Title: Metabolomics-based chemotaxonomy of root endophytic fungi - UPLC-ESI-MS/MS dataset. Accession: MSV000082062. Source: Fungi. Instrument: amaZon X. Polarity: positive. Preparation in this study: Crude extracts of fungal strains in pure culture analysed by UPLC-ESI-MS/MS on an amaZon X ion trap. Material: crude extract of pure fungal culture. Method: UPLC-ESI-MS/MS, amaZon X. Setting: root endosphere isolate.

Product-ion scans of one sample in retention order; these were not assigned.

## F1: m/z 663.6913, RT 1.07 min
(495.224,10)
(551.268,56)
(552.209,18)
(552.401,5)
(553.224,6)
(556.010,4)
(607.286,100)
(608.285,39)
(609.235,7)
(615.924,6)

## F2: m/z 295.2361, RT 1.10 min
(109.112,16)
(121.146,35)
(131.110,24)
(138.022,23)
(149.167,32)
(151.178,20)
(173.053,11)
(180.053,17)
(203.022,10)
(209.147,13)
(211.178,22)
(222.993,45)
(225.116,33)
(226.147,21)
(237.133,48)
(239.130,80)
(243.085,15)
(251.061,21)
(251.991,14)
(253.177,96)
(254.046,15)
(258.085,60)
(258.896,13)
(267.120,40)
(267.276,36)
(267.865,18)
(271.709,18)
(274.053,16)
(275.834,12)
(277.201,100)
(277.971,27)
(279.110,13)
(279.896,13)
(287.178,16)
(291.803,13)

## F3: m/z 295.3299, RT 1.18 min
(139.109,24)
(146.050,19)
(146.931,22)
(161.053,39)
(165.147,18)
(167.053,18)
(169.087,28)
(194.022,29)
(196.000,55)
(211.031,53)
(211.202,47)
(236.993,19)
(238.996,27)
(239.205,94)
(240.124,37)
(247.741,26)
(249.178,31)
(250.084,18)
(253.230,28)
(258.803,17)
(261.272,22)
(267.022,22)
(269.115,23)
(271.727,60)
(274.994,18)
(276.085,18)
(276.843,24)
(277.203,100)
(277.994,97)
(278.963,30)
(279.191,67)
(284.939,24)
(285.278,17)
(292.742,25)
(293.354,39)
(293.774,15)

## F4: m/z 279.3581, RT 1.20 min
(125.022,27)
(129.084,36)
(133.113,71)
(135.110,25)
(148.993,80)
(149.950,39)
(153.049,31)
(159.119,18)
(161.178,57)
(163.135,31)
(180.026,100)
(184.022,18)
(190.053,23)
(200.966,19)
(207.022,21)
(209.184,33)
(212.116,30)
(218.907,87)
(219.117,96)
(219.993,32)
(226.869,17)
(232.084,46)
(235.030,33)
(237.990,64)
(243.241,20)
(243.990,25)
(244.249,17)
(245.256,29)
(250.240,24)
(251.991,23)
(254.055,47)
(257.803,19)
(260.124,54)
(262.834,19)
(263.286,71)
(274.865,25)

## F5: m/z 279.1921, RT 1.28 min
(110.080,11)
(116.083,6)
(130.084,19)
(135.021,12)
(149.024,33)
(165.071,12)
(167.208,9)
(173.144,24)
(180.043,8)
(184.177,15)
(191.138,27)
(201.042,56)
(204.876,34)
(205.205,37)
(206.929,11)
(208.178,10)
(209.022,15)
(211.208,6)
(219.002,100)
(220.019,11)
(224.148,6)
(226.088,8)
(233.019,15)
(234.212,12)
(235.054,65)
(236.036,38)
(239.083,7)
(253.771,14)
(254.834,13)
(256.849,6)
(259.979,16)
(260.186,15)
(260.956,19)
(276.834,28)

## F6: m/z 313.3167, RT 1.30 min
(107.078,32)
(109.123,57)
(111.084,28)
(117.116,32)
(122.979,49)
(124.116,36)
(137.115,26)
(149.123,46)
(165.178,62)
(183.210,47)
(223.897,31)
(235.241,30)
(243.022,73)
(243.254,29)
(252.897,38)
(253.168,32)
(253.931,61)
(257.315,46)
(269.210,36)
(271.119,35)
(271.991,33)
(279.169,29)
(285.929,34)
(286.214,39)
(294.072,100)
(294.978,46)
(295.176,35)
(295.961,36)
(296.244,63)
(296.915,44)
(299.990,31)
(300.897,79)
(302.712,32)
(308.741,31)
(309.740,25)
(311.729,60)

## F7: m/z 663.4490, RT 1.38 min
(330.899,7)
(495.241,23)
(551.273,59)
(552.253,26)
(553.347,7)
(589.137,5)
(590.134,4)
(591.321,4)
(598.494,5)
(607.267,100)
(607.513,6)
(608.254,29)
(609.292,7)
(615.641,4)
(616.709,4)
(621.106,5)
(629.647,6)
(632.149,5)
(659.098,4)

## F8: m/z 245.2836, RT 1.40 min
(106.970,5)
(120.150,50)
(120.990,8)
(138.108,16)
(161.059,31)
(163.936,21)
(171.053,5)
(186.209,8)
(199.967,11)
(210.991,4)
(217.045,100)
(222.016,11)
(223.193,6)
(223.897,6)
(227.022,7)
(228.115,8)
(230.803,6)
(234.053,9)

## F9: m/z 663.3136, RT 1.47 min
(334.112,5)
(495.262,8)
(496.240,6)
(550.053,6)
(551.235,52)
(551.433,4)
(552.333,27)
(601.834,4)
(602.970,8)
(607.315,100)
(607.964,8)
(608.253,40)
(617.357,5)
(618.261,4)
(641.479,12)
(644.111,5)
(645.196,6)
(645.678,4)
(654.522,5)

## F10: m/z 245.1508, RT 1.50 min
(120.089,48)
(131.111,8)
(137.978,6)
(144.136,7)
(152.896,5)
(154.144,5)
(157.990,7)
(160.040,16)
(186.928,7)
(197.096,9)
(199.957,13)
(217.073,100)
(219.959,6)
(221.866,7)
(225.950,4)
(226.964,10)

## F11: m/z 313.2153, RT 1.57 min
(103.022,27)
(109.114,100)
(123.151,30)
(183.209,32)
(187.116,21)
(192.178,28)
(208.960,34)
(213.115,25)
(213.866,41)
(222.928,33)
(242.021,17)
(245.897,23)
(251.928,28)
(253.981,50)
(255.017,18)
(255.213,26)
(257.122,24)
(258.178,40)
(266.867,53)
(268.866,19)
(271.973,50)
(279.056,21)
(284.017,40)
(286.836,17)
(290.992,30)
(294.046,23)
(294.970,55)
(295.330,19)
(296.049,23)
(296.231,21)
(296.929,66)
(297.930,20)
(298.803,30)

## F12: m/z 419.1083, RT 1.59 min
(147.991,30)
(149.021,100)
(252.991,52)
(255.897,33)
(261.053,38)
(274.909,64)
(275.182,84)
(293.007,34)
(313.366,61)
(355.944,61)
(357.146,54)
(361.990,41)
(371.999,48)
(375.034,73)
(378.306,49)
(378.947,72)
(379.961,41)
(383.053,42)
(384.147,32)
(384.991,28)
(389.926,96)
(394.241,29)
(394.768,72)
(396.857,81)
(399.991,32)
(400.184,41)
(401.994,71)
(402.340,32)
(405.109,39)
(414.963,96)
(415.420,39)
(416.366,32)
(416.926,53)
(417.154,45)

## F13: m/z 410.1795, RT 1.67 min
(134.121,14)
(162.176,26)
(183.178,20)
(190.079,54)
(216.809,23)
(229.170,16)
(243.034,27)
(246.959,13)
(251.053,22)
(283.116,100)
(284.221,42)
(290.084,17)
(301.149,15)
(329.367,14)
(334.069,20)
(336.150,16)
(338.079,29)
(347.142,20)
(364.871,32)
(367.211,19)
(369.122,23)
(370.130,31)
(372.721,16)
(379.175,20)
(383.043,16)
(383.659,26)
(384.241,16)
(386.427,14)
(386.749,16)
(388.756,28)
(389.119,37)
(389.991,27)
(390.966,18)
(392.022,28)
(392.168,15)
(405.713,14)

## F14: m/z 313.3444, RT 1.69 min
(151.053,40)
(165.119,38)
(167.019,54)
(177.115,20)
(187.209,22)
(201.116,28)
(219.116,50)
(231.178,38)
(233.959,91)
(234.195,28)
(237.043,28)
(239.843,41)
(248.932,94)
(248.989,23)
(251.991,25)
(252.834,42)
(253.964,35)
(255.082,50)
(257.245,100)
(258.209,29)
(265.866,21)
(275.772,36)
(284.048,65)
(284.709,19)
(285.714,31)
(288.772,38)
(292.689,32)
(294.031,21)
(295.021,44)
(296.292,41)
(297.041,35)
(310.944,44)

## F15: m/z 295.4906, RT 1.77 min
(109.084,15)
(135.144,10)
(153.084,22)
(163.208,19)
(163.959,30)
(169.084,14)
(173.084,14)
(191.960,32)
(196.084,12)
(223.083,12)
(231.022,40)
(235.147,29)
(235.990,14)
(239.206,100)
(243.300,19)
(249.240,13)
(249.916,36)
(250.928,32)
(251.248,14)
(252.076,20)
(253.047,43)
(259.146,11)
(260.147,29)
(261.085,30)
(263.846,13)
(270.753,33)
(272.747,17)
(273.001,38)
(273.734,20)
(275.934,12)
(276.772,22)
(277.064,14)
(278.146,11)
(280.876,14)
(289.897,28)

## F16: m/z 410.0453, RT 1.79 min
(134.147,12)
(137.079,12)
(190.053,46)
(197.246,12)
(230.209,8)
(242.997,9)
(277.023,12)
(279.897,10)
(283.095,100)
(284.119,14)
(285.297,10)
(288.990,23)
(312.230,9)
(315.365,11)
(323.125,12)
(332.155,11)
(345.897,9)
(350.017,16)
(351.993,14)
(369.206,9)
(374.679,9)
(379.243,13)
(380.241,10)
(381.985,13)
(388.790,9)
(389.464,7)
(391.010,14)
(391.821,12)
(392.308,10)
(393.311,9)
(393.807,8)
(394.688,17)
(397.369,13)
(398.276,9)
(398.914,8)
(408.209,12)

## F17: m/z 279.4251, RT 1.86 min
(138.053,14)
(146.992,17)
(149.045,91)
(163.178,12)
(166.990,19)
(171.052,25)
(180.038,21)
(195.207,42)
(201.022,24)
(204.868,13)
(205.172,85)
(208.042,29)
(211.959,18)
(214.116,25)
(215.197,22)
(219.124,100)
(220.050,37)
(223.178,14)
(224.990,27)
(231.116,12)
(234.831,69)
(235.029,38)
(237.958,14)
(250.022,10)
(255.866,46)
(257.304,48)
(257.718,25)
(257.920,65)
(258.301,16)
(261.121,42)
(262.172,16)
(263.178,25)
(265.165,12)
(276.866,11)
(277.334,16)

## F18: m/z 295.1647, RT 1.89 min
(123.054,7)
(141.959,6)
(152.959,9)
(167.865,8)
(170.022,7)
(170.897,6)
(177.931,20)
(192.209,16)
(195.178,10)
(200.178,13)
(211.145,36)
(215.028,7)
(220.989,23)
(223.055,15)
(224.053,6)
(237.116,28)
(237.980,6)
(239.185,16)
(247.835,5)
(248.149,15)
(251.175,13)
(251.307,10)
(253.080,24)
(254.740,8)
(254.963,12)
(258.740,8)
(267.047,18)
(271.738,12)
(273.773,6)
(276.052,6)
(276.772,13)
(277.226,100)
(278.268,6)
(279.865,16)
(283.183,19)

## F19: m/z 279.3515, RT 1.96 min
(106.139,14)
(121.165,63)
(123.053,15)
(135.128,38)
(136.084,16)
(148.973,17)
(152.084,29)
(162.053,26)
(167.177,25)
(168.209,20)
(175.053,20)
(178.990,19)
(183.120,15)
(187.115,14)
(191.116,22)
(201.040,18)
(201.990,15)
(204.877,76)
(205.988,37)
(209.088,17)
(219.045,83)
(220.178,20)
(221.149,22)
(221.949,21)
(223.147,44)
(233.990,30)
(234.777,46)
(235.950,12)
(236.835,28)
(245.060,100)
(246.209,35)
(257.946,79)
(260.772,31)
(261.904,54)
(263.021,18)
(263.258,40)

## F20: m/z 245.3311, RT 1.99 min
(120.099,90)
(138.022,5)
(144.070,18)
(153.084,14)
(171.959,8)
(172.980,32)
(199.976,5)
(203.147,6)
(213.898,4)
(217.069,100)
(223.052,5)
(225.877,23)
(227.000,11)
(227.247,10)
(227.985,27)

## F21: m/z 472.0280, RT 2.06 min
(207.062,66)
(227.085,15)
(234.014,39)
(257.241,14)
(262.049,18)
(282.060,15)
(284.904,16)
(308.987,20)
(310.089,100)
(314.742,14)
(328.116,19)
(336.036,18)
(337.173,20)
(340.102,52)
(359.101,16)
(395.430,20)
(404.397,15)
(405.866,23)
(408.104,18)
(413.178,21)
(414.218,15)
(415.203,29)
(419.084,19)
(420.147,20)
(424.241,20)
(426.921,26)
(427.973,14)
(433.929,16)
(435.125,20)
(438.261,19)
(443.017,21)
(444.142,88)
(444.734,22)
(445.227,47)
(446.213,15)
(461.268,33)

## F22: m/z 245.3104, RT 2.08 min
(120.122,100)
(138.051,11)
(157.926,12)
(177.147,13)
(186.869,21)
(189.002,39)
(190.928,12)
(199.053,14)
(201.084,11)
(201.803,29)
(203.945,52)
(205.022,11)
(215.803,15)
(216.896,44)
(217.090,66)
(218.146,12)
(221.950,10)
(223.834,26)
(226.039,47)
(227.116,13)
(228.053,24)
(229.040,15)

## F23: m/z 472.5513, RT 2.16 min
(206.999,22)
(223.959,20)
(226.166,21)
(233.907,35)
(234.935,17)
(266.991,17)
(310.096,100)
(311.100,22)
(312.184,17)
(318.835,20)
(335.075,17)
(336.959,24)
(338.102,22)
(338.296,29)
(345.991,16)
(360.982,22)
(379.108,21)
(379.753,21)
(384.042,24)
(395.837,20)
(414.084,16)
(415.256,18)
(425.848,16)
(426.967,18)
(428.050,21)
(431.397,20)
(433.058,17)
(437.998,43)
(444.128,32)
(445.178,81)
(445.730,26)
(445.916,19)
(452.838,17)
(453.880,25)
(454.303,34)
(454.710,26)

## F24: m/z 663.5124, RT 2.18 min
(291.928,4)
(335.154,5)
(495.161,15)
(551.287,52)
(552.273,12)
(607.286,100)
(608.443,24)
(618.143,5)
(638.711,8)
(640.738,4)
(646.260,4)
(648.303,5)

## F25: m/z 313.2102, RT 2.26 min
(112.022,12)
(125.113,17)
(135.147,30)
(137.116,16)
(139.084,15)
(140.084,20)
(152.147,12)
(167.127,26)
(192.897,12)
(204.991,22)
(219.146,12)
(238.870,40)
(252.905,25)
(256.053,12)
(257.131,16)
(269.027,100)
(269.990,22)
(271.135,14)
(276.209,13)
(285.985,15)
(289.178,19)
(291.896,13)
(292.149,50)
(295.084,16)
(295.740,10)
(296.167,59)
(297.017,49)
(301.866,22)
(308.803,41)

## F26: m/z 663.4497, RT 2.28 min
(334.171,7)
(435.772,4)
(495.234,8)
(516.866,5)
(551.192,57)
(551.406,8)
(552.308,29)
(560.962,7)
(600.891,5)
(607.286,100)
(607.723,4)
(608.250,31)
(617.753,4)
(622.084,5)
(625.376,4)
(627.776,6)
(639.148,5)
(639.716,7)
(643.897,4)
(647.168,5)
(647.364,8)

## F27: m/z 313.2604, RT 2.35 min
(101.115,29)
(119.074,22)
(122.992,44)
(139.178,25)
(165.053,22)
(171.085,31)
(184.116,29)
(192.053,44)
(192.834,30)
(199.987,38)
(209.933,25)
(224.209,30)
(227.146,16)
(239.232,51)
(243.022,16)
(253.990,18)
(257.273,44)
(262.990,24)
(267.337,31)
(269.959,18)
(272.029,20)
(272.959,15)
(283.963,58)
(284.897,60)
(291.992,28)
(293.972,35)
(295.038,100)
(295.937,74)
(296.107,25)
(296.283,25)
(297.959,27)
(298.871,34)
(299.027,18)
(304.834,24)
(307.969,18)

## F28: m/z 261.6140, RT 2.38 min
(122.150,21)
(123.022,9)
(125.084,7)
(142.836,15)
(144.959,15)
(149.146,19)
(150.106,37)
(151.081,36)
(156.022,14)
(157.963,66)
(162.865,8)
(165.069,17)
(168.077,45)
(169.058,19)
(171.928,14)
(175.882,26)
(176.210,18)
(186.066,100)
(187.042,12)
(201.928,8)
(203.945,62)
(211.076,17)
(217.023,10)
(217.950,18)
(221.949,19)
(223.088,9)
(229.088,79)
(233.007,21)
(233.735,13)
(234.027,55)
(234.924,29)
(235.123,17)
(241.799,17)
(243.043,14)
(243.961,18)
(244.888,13)

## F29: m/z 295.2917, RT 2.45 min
(148.991,25)
(159.083,12)
(169.210,25)
(169.991,19)
(173.178,27)
(176.990,19)
(190.928,22)
(193.959,24)
(195.178,18)
(204.022,25)
(210.953,50)
(219.053,26)
(221.866,21)
(222.959,13)
(232.084,33)
(239.194,51)
(239.959,19)
(240.275,27)
(251.928,11)
(253.132,48)
(254.927,35)
(255.928,16)
(266.241,28)
(266.936,92)
(267.991,27)
(271.711,41)
(272.928,18)
(273.897,37)
(274.928,14)
(276.064,61)
(276.257,10)
(277.040,100)
(278.290,17)
(279.147,46)
(282.866,21)
(291.174,19)

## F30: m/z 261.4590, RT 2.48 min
(123.090,10)
(130.007,10)
(140.160,12)
(148.071,11)
(150.071,25)
(151.092,23)
(152.056,10)
(155.928,9)
(157.918,100)
(168.064,52)
(175.023,9)
(175.874,15)
(186.017,31)
(186.219,16)
(189.905,25)
(190.991,10)
(192.972,25)
(194.004,16)
(203.072,10)
(203.906,39)
(211.061,16)
(214.834,9)
(215.959,10)
(217.889,51)
(229.073,34)
(232.943,13)
(233.947,47)
(234.969,17)
(240.961,11)
(241.850,11)
(243.135,12)
(243.915,9)
(245.241,10)
(248.991,11)
(255.896,9)
(259.942,10)

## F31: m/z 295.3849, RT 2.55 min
(140.115,7)
(143.116,12)
(149.066,11)
(163.115,19)
(178.022,12)
(183.181,9)
(201.146,11)
(217.084,17)
(235.990,7)
(239.166,53)
(240.133,14)
(244.740,24)
(249.083,7)
(253.147,18)
(253.794,13)
(254.062,8)
(261.178,8)
(261.897,12)
(265.943,11)
(266.747,9)
(267.122,8)
(270.749,7)
(270.903,6)
(271.805,10)
(272.148,30)
(273.940,23)
(275.835,12)
(277.141,100)
(278.178,12)
(279.182,7)
(289.874,24)

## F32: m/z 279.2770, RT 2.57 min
(122.021,30)
(123.147,44)
(133.115,29)
(135.084,61)
(147.959,46)
(148.973,68)
(161.052,28)
(177.060,21)
(180.053,78)
(188.772,24)
(189.026,30)
(195.115,34)
(196.845,36)
(201.022,43)
(205.961,32)
(213.896,26)
(218.918,58)
(219.106,39)
(220.922,37)
(224.928,35)
(230.207,46)
(233.959,20)
(235.142,36)
(236.169,28)
(242.146,24)
(245.209,60)
(248.161,34)
(258.803,44)
(259.894,77)
(260.167,100)
(261.216,73)
(261.928,20)
(262.273,42)
(263.242,20)
(269.209,35)
(270.805,58)

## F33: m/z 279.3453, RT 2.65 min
(137.129,13)
(148.996,24)
(153.178,9)
(158.989,15)
(165.177,17)
(179.960,16)
(190.959,10)
(201.053,33)
(202.085,19)
(205.194,16)
(214.084,16)
(216.014,11)
(219.085,100)
(219.250,8)
(220.022,23)
(220.959,14)
(224.992,62)
(230.053,20)
(230.991,13)
(233.955,15)
(234.959,18)
(236.052,11)
(236.960,18)
(237.250,17)
(243.209,21)
(245.177,30)
(249.884,13)
(254.897,16)
(260.023,40)
(261.081,52)
(261.925,15)
(263.266,14)
(263.927,9)
(266.020,8)
(267.959,12)
(276.844,8)

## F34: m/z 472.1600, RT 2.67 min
(189.993,26)
(207.024,45)
(233.999,51)
(234.804,37)
(264.105,34)
(291.977,31)
(310.028,100)
(311.121,92)
(322.022,36)
(338.012,53)
(338.162,23)
(338.918,45)
(359.068,27)
(385.193,23)
(391.294,27)
(398.007,46)
(402.225,26)
(407.948,33)
(420.803,28)
(426.060,59)
(427.872,49)
(430.246,58)
(436.402,48)
(443.016,25)
(444.052,73)
(444.257,38)
(445.007,45)
(445.253,44)
(445.795,32)
(446.050,43)
(446.778,23)
(453.155,58)
(454.103,53)
(455.088,23)
(456.992,24)
(461.143,61)

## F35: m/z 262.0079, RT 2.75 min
(131.989,9)
(137.084,7)
(158.009,58)
(163.147,7)
(171.877,17)
(175.893,34)
(176.823,12)
(179.929,8)
(184.085,11)
(187.870,11)
(189.018,11)
(189.941,15)
(192.021,10)
(203.157,7)
(203.910,90)
(204.871,19)
(210.991,20)
(215.860,14)
(217.884,46)
(218.087,11)
(219.115,12)
(221.745,7)
(221.954,14)
(223.959,7)
(231.992,9)
(233.931,100)
(234.979,52)
(237.004,13)
(238.167,9)
(239.859,15)
(243.263,9)
(243.946,9)
(244.149,11)
(245.054,11)
(246.070,10)
(246.959,10)

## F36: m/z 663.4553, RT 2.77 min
(352.042,7)
(355.057,15)
(381.242,5)
(451.345,6)
(495.176,20)
(496.213,6)
(502.072,7)
(524.897,4)
(549.225,5)
(550.274,5)
(551.317,66)
(552.265,33)
(553.166,7)
(557.556,6)
(572.466,7)
(588.992,5)
(593.835,6)
(594.772,7)
(601.180,4)
(607.260,100)
(607.646,12)
(608.335,44)
(615.673,8)
(616.318,4)
(616.923,4)
(617.857,8)
(618.242,8)
(619.027,6)
(623.804,6)
(624.826,8)
(643.822,5)
(644.640,8)
(645.861,4)
(653.440,8)
(659.178,4)

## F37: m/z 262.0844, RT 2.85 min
(130.018,21)
(132.021,7)
(134.022,9)
(134.991,12)
(136.053,8)
(141.948,32)
(146.991,7)
(156.053,9)
(157.965,100)
(175.967,75)
(176.929,9)
(177.152,19)
(178.835,9)
(187.885,16)
(189.000,10)
(189.885,24)
(194.179,8)
(203.920,37)
(204.899,8)
(207.038,12)
(216.078,14)
(216.872,7)
(217.913,27)
(219.071,10)
(219.934,19)
(221.884,30)
(222.218,18)
(232.928,7)
(233.956,29)
(234.192,8)
(234.911,51)
(236.179,23)
(242.031,7)
(242.831,12)
(244.034,20)
(245.222,17)

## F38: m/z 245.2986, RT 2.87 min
(120.103,64)
(144.078,13)
(149.116,9)
(160.052,4)
(173.990,20)
(184.116,9)
(185.124,5)
(186.147,19)
(189.003,4)
(197.989,10)
(201.173,17)
(202.897,12)
(204.178,11)
(208.116,7)
(217.113,100)
(218.084,8)
(218.897,19)
(221.936,7)
(225.209,7)
(226.118,12)
(227.021,10)
(227.975,6)
(229.173,6)
(233.022,4)

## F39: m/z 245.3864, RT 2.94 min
(120.079,100)
(138.038,5)
(144.083,6)
(157.116,17)
(159.897,21)
(165.958,8)
(170.115,15)
(173.035,13)
(185.865,7)
(189.118,26)
(190.085,8)
(199.022,28)
(200.160,35)
(200.928,24)
(201.833,5)
(202.772,26)
(203.772,40)
(216.083,8)
(217.029,45)
(217.165,11)
(224.082,9)
(226.038,33)
(227.989,8)
(230.959,12)

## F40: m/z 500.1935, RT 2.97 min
(189.879,27)
(212.043,12)
(233.980,37)
(235.004,29)
(258.930,15)
(306.106,17)
(312.835,26)
(335.096,24)
(336.005,30)
(337.073,47)
(338.071,100)
(339.238,51)
(357.146,12)
(385.088,14)
(401.992,12)
(407.028,14)
(437.016,14)
(442.174,22)
(451.897,12)
(453.139,22)
(454.231,15)
(457.275,12)
(460.024,14)
(470.270,12)
(470.651,24)
(471.297,37)
(471.968,55)
(472.261,68)
(473.083,44)
(473.317,44)
(473.682,19)
(477.005,35)
(480.899,14)
(481.145,27)
(488.224,12)
(490.303,16)
